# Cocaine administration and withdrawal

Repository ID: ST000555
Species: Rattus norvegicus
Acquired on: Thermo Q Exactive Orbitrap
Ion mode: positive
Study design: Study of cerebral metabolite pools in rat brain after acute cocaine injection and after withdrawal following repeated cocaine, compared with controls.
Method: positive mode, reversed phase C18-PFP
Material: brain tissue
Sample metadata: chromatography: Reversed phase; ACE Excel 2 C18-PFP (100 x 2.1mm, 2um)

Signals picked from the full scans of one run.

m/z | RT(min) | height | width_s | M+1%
362.3 | 2.54 | 5.4e4 | 2 | -
557.0 | 2.54 | 5.4e4 | 2 | -
192.2 | 2.54 | 5.2e4 | 2 | -
363.3 | 2.54 | 4.9e4 | 2 | -
254.1 | 2.54 | 4.6e4 | 2 | -
299.2 | 2.54 | 4.5e4 | 2 | -
558.0 | 2.54 | 4.3e4 | 3 | -
437.8 | 2.54 | 4.1e4 | 3 | -
434.1 | 2.54 | 3.3e4 | 3 | -
285.2 | 2.54 | 3.3e4 | 3 | -
151.2 | 2.55 | 1.4e5 | 7 | -
374.9 | 2.55 | 1.3e5 | 2 | -
167.2 | 2.55 | 1.2e5 | 6 | -
572.9 | 2.55 | 1.1e5 | 2 | -
363.8 | 2.55 | 9.5e4 | 3 | -
300.0 | 2.55 | 9.5e4 | 3 | -
258.0 | 2.55 | 8.7e4 | 2 | -
552.6 | 2.55 | 7.6e4 | 3 | -
583.0 | 2.55 | 7.2e4 | 2 | -
376.0 | 2.55 | 6.3e4 | 2 | -
545.0 | 2.55 | 6.3e4 | 1 | -
585.0 | 2.55 | 5.3e4 | 4 | -
335.0 | 2.55 | 5.1e4 | 2 | -
286.0 | 2.55 | 4.9e4 | 2 | -
301.1 | 2.55 | 4.3e4 | 6 | -
543.0 | 2.55 | 4.3e4 | 3 | -
356.6 | 2.55 | 4.3e4 | 4 | -
587.9 | 2.55 | 3.8e4 | 2 | -
433.2 | 2.55 | 3.7e4 | 4 | -
639.1 | 2.55 | 3.7e4 | 2 | -
651.9 | 2.55 | 3.7e4 | 4 | -
389.1 | 2.55 | 3.4e4 | 2 | -
660.6 | 2.55 | 3.3e4 | 4 | 68
577.9 | 2.55 | 3.1e4 | 6 | -
257.3 | 2.55 | 3.0e4 | 2 | -
599.0 | 2.55 | 1.3e5 | 2 | -
774.7 | 2.55 | 1.1e5 | 2 | -
385.0 | 2.55 | 9.3e4 | 2 | -
643.6 | 2.55 | 8.2e4 | 1 | -
374.2 | 2.55 | 8.0e4 | 3 | -
